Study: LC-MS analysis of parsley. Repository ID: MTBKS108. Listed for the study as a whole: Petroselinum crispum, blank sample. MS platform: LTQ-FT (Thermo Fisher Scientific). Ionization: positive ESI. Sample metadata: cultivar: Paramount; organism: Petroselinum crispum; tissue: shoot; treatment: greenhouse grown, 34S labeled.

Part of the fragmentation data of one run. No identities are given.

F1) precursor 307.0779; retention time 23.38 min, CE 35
>50%: 179.068 / 130.017
15-50%: 290.155 / 233.033 / 161.978
<15%: 300.206 / 291.193 / 279.696 / 262.010 / 247.905 / 244.992 / 244.237 / 143.953 / 131.017

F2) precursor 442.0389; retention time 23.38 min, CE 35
>50%: 424.133 / 369.718
15-50%: 433.256 / 407.223 / 406.256 / 398.147 / 370.380 / 367.837 / 300.033 / 299.363 / 272.294 / 249.235 / 195.903 / 148.958
<15%: 419.051 / 396.386 / 395.724 / 301.322 / 267.720 / 227.058 / 204.185 / 136.082

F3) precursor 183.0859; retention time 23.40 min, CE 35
>50%: 164.941 / 146.956
15-50%: 141.942
<15%: 166.054 / 129.034 / 111.046 / 99.018 / 68.985

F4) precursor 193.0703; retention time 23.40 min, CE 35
>50%: 146.827
15-50%: 175.003 / 156.862
<15%: 176.143 / 165.017 / 163.090 / 150.935 / 148.957 / 148.012 / 136.995 / 128.832 / 117.035 / 86.954

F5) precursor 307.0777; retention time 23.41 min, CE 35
>50%: 298.687 / 289.075 / 176.070 / 164.044 / 130.022
15-50%: 275.723 / 269.724 / 260.829
<15%: 299.332 / 298.006 / 290.065 / 276.878 / 271.198 / 263.010 / 256.999 / 248.143 / 247.109 / 235.288 / 231.025 / 218.196 / 217.078 / 213.191 / 210.934 / 201.120 / 197.077 / 192.846 / 191.119 / 181.083 / 165.061 / 162.098 / 144.119 / 135.142 / 131.897 / 127.021 / 122.071 / 115.024

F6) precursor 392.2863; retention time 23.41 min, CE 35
>50%: 148.883
15-50%: 261.076 / 166.997 / 149.964
<15%: 374.143 / 362.374 / 361.712 / 356.170 / 352.129 / 347.860 / 346.978 / 346.119 / 332.978 / 331.935 / 330.274 / 317.323 / 280.182 / 278.975 / 261.805 / 259.851 / 230.248 / 168.067

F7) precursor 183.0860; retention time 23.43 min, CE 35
>50%: 164.960 / 147.004
15-50%: 141.847
<15%: 165.934 / 129.022 / 110.934 / 99.011 / 68.949

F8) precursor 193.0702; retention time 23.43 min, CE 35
>50%: 174.933 / 146.938
15-50%: 156.921
<15%: 176.024 / 170.031 / 165.083 / 163.115 / 160.920 / 151.868 / 150.979 / 148.063 / 136.915 / 135.037 / 128.933 / 116.996 / 94.942

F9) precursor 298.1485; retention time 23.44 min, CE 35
>50%: 282.162 / 280.027 / 263.099
15-50%: 280.826 / 262.281 / 244.816 / 118.874 / 100.949
<15%: 270.063 / 267.254 / 261.159 / 256.841 / 256.114 / 254.266 / 253.044 / 252.223 / 239.001 / 238.115 / 234.141 / 224.250 / 215.087 / 197.182 / 194.027 / 163.076 / 141.110 / 139.882 / 133.107

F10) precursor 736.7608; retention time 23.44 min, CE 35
>50%: 638.785 / 511.221
15-50%: 512.261 / 355.040

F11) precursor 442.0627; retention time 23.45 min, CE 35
>50%: 423.696 / 369.957
15-50%: 424.944 / 406.966 / 395.987 / 388.810 / 380.063 / 367.949 / 367.092 / 354.182 / 340.105 / 324.156 / 314.962 / 301.113 / 295.164 / 290.354 / 280.203 / 279.318 / 181.140 / 149.165
<15%: 382.286 / 296.065 / 250.245

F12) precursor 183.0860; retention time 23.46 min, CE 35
>50%: 164.936 / 146.931
15-50%: 141.875
<15%: 165.963 / 128.909 / 111.001 / 98.925 / 68.912

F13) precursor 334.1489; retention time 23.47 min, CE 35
>50%: 136.964
<15%: 316.282 / 280.994 / 180.074 / 172.092 / 119.012

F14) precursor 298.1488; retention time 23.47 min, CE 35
>50%: 282.112 / 280.100 / 262.925
15-50%: 280.882 / 244.973 / 101.008
<15%: 289.208 / 268.817 / 266.221 / 254.102 / 253.312 / 238.214 / 234.754 / 226.996 / 223.979 / 219.195 / 215.005 / 194.973 / 177.117 / 169.088 / 162.968 / 145.122 / 136.129 / 118.859 / 88.016

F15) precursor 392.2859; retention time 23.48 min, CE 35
>50%: 148.989
15-50%: 280.097 / 278.983 / 167.011 / 149.981
<15%: 375.111 / 374.228 / 348.174 / 345.998 / 333.050 / 332.217 / 328.065 / 300.164 / 260.812 / 256.079 / 230.072 / 214.878 / 197.011 / 168.044 / 120.995

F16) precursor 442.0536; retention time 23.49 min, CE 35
>50%: 423.966 / 370.082
15-50%: 425.047 / 396.164 / 385.773 / 352.119 / 320.162 / 313.029 / 132.028
<15%: 405.781 / 383.203 / 350.187 / 310.170 / 282.043 / 280.312 / 266.883 / 208.869 / 137.972

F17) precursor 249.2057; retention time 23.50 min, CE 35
>50%: 172.899
15-50%: 231.010 / 116.940 / 115.013
<15%: 219.143 / 203.917 / 202.947 / 193.026 / 174.904 / 133.130 / 126.955 / 101.019

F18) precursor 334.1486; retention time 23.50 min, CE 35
>50%: 136.925
15-50%: 298.724
<15%: 316.284 / 297.987 / 297.222 / 288.105 / 280.798 / 172.019 / 119.046

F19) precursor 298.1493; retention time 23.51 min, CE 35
>50%: 280.144 / 263.089
15-50%: 282.089 / 280.948 / 245.181 / 101.043
<15%: 289.057 / 270.058 / 267.167 / 262.095 / 259.048 / 256.235 / 253.998 / 252.990 / 238.918 / 237.995 / 234.824 / 227.076 / 223.969 / 214.984 / 182.092 / 180.931 / 162.903 / 136.009 / 135.165 / 118.930 / 114.040 / 96.889

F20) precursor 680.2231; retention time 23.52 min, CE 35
>50%: 530.342 / 298.913
15-50%: 662.998 / 662.195 / 661.442 / 582.092 / 472.741 / 365.440 / 322.827 / 314.167 / 307.110 / 297.911 / 296.689 / 280.961
<15%: 504.556 / 497.763 / 496.824 / 470.868 / 421.114

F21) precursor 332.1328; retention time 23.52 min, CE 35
>50%: 314.118
<15%: 170.083 / 151.948 / 136.005

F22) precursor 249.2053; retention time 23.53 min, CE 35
>50%: 172.986
15-50%: 230.988 / 114.889
<15%: 232.047 / 203.053 / 193.227 / 190.869 / 189.045 / 187.019 / 174.945 / 132.844 / 117.036 / 100.919

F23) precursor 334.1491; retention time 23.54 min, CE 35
>50%: 136.943
<15%: 316.152 / 315.324 / 297.747 / 281.193 / 171.994 / 119.030

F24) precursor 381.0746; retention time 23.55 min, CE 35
>50%: 363.094
15-50%: 344.879 / 334.903 / 290.985 / 251.127 / 249.034
<15%: 372.361 / 364.293 / 338.251 / 322.232 / 321.083 / 320.144 / 310.010 / 302.126 / 297.099 / 289.087 / 288.164 / 269.100 / 262.150 / 252.240 / 246.799 / 238.133 / 231.136 / 218.218 / 179.102 / 133.076

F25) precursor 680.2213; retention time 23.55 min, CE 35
>50%: 662.643 / 364.953 / 306.947
15-50%: 571.323 / 454.826 / 453.129 / 364.043 / 334.947 / 319.896 / 280.835
<15%: 531.740 / 340.738

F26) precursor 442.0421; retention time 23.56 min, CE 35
>50%: 424.051 / 370.109
15-50%: 423.327 / 397.988 / 317.134 / 315.320 / 280.219 / 132.084
<15%: 424.887 / 422.061 / 386.948 / 382.037 / 335.978 / 335.334 / 322.228 / 310.183 / 294.142 / 274.981 / 259.297 / 252.873 / 239.156 / 232.828 / 209.241 / 162.164 / 155.991 / 148.085 / 136.123

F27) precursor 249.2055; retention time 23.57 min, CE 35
>50%: 173.018
15-50%: 231.093 / 114.921
<15%: 232.054 / 220.926 / 202.983 / 189.062 / 174.982 / 122.995 / 116.886 / 100.921

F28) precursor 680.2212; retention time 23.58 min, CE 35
>50%: 364.989 / 298.879
15-50%: 662.408 / 589.967 / 496.596 / 320.992 / 307.153 / 281.205
<15%: 531.053 / 478.281 / 470.963 / 411.995 / 351.121

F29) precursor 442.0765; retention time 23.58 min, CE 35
>50%: 370.057
15-50%: 425.278 / 397.119 / 383.424 / 367.659 / 362.357 / 346.678 / 324.345 / 263.023 / 243.951 / 226.207 / 132.122
<15%: 423.892 / 415.190 / 411.941 / 407.297 / 389.029 / 350.412 / 339.928 / 336.121 / 301.887 / 271.103 / 136.159

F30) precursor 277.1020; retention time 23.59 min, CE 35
>50%: 235.217 / 147.974
15-50%: 259.214
<15%: 260.307 / 240.974 / 233.164 / 231.068 / 204.986 / 177.007 / 134.168 / 129.950
